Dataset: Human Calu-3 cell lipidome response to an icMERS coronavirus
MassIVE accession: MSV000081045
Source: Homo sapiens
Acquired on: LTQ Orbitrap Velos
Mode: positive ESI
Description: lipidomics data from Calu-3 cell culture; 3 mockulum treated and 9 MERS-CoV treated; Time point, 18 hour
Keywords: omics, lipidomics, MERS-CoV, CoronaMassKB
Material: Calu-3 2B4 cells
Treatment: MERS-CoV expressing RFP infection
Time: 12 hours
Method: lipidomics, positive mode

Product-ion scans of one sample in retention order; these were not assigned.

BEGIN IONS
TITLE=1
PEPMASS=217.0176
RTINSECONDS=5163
199.1374 39
175.0357 21
174.1027 6
172.9714 46
157.0650 100
156.0087 8
154.9805 32
143.0429 7
115.0558 10
114.0291 8
END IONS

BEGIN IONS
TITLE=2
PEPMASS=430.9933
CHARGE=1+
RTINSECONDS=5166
361.0238 5
343.0172 6
342.0179 3
316.9244 4
312.2986 20
311.2946 91
208.9538 10
149.0456 4
104.9922 27
98.9840 100
END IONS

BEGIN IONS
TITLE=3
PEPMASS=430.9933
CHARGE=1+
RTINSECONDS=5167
413.2824 84
412.2477 27
373.2383 28
371.2279 28
349.0617 44
343.0555 36
320.9706 89
318.7972 38
311.3644 100
237.0713 23
END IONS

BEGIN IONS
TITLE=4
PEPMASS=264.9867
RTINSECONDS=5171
247.1792 100
246.1581 13
229.2251 11
223.0446 7
219.1750 7
207.1697 9
205.0013 10
165.0732 7
151.1471 6
94.9451 6
END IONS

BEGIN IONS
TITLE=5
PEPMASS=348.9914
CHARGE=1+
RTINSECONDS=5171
331.3002 15
331.2659 14
288.9824 42
261.1812 16
219.8293 16
184.9857 100
177.1662 16
123.0804 21
109.1012 31
104.9919 74
END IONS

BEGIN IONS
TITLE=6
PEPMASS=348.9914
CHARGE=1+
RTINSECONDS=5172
340.3548 13
331.2300 100
330.3741 26
313.3877 14
307.1669 10
291.1520 23
289.0964 36
288.2937 15
266.9588 16
261.2850 12
END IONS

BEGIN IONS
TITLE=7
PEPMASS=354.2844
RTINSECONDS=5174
337.2025 27
336.2302 22
318.3036 2
295.1125 3
294.2328 2
272.0311 3
267.0704 4
266.1341 3
175.0092 44
102.9687 100
END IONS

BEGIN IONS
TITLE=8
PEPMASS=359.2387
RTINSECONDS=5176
342.2200 29
341.3592 100
323.2472 21
317.2221 20
313.3794 11
301.1903 18
299.1941 59
291.0582 14
211.1236 14
197.1121 12
END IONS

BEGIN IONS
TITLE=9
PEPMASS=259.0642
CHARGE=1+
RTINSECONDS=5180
242.1710 16
241.2018 43
240.1459 11
217.0176 100
216.1640 9
215.1834 8
200.1437 16
199.1410 15
177.0948 26
156.8471 53
END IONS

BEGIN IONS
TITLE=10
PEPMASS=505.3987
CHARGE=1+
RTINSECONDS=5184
496.8174 23
488.3636 23
487.4572 100
486.6824 14
461.3714 9
447.2921 19
445.3136 36
431.2909 10
423.2130 11
417.4262 8
END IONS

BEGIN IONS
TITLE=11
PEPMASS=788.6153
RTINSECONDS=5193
771.8634 24
770.7853 48
753.0479 13
730.8810 19
729.5665 31
728.3847 21
703.3078 11
603.5159 14
552.7745 24
184.0229 100
END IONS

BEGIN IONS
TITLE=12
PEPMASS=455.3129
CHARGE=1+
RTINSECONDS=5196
438.3987 32
437.4069 100
397.3084 48
395.2032 88
381.3232 31
373.1496 66
371.2079 31
329.2672 29
325.2161 25
315.1845 40
END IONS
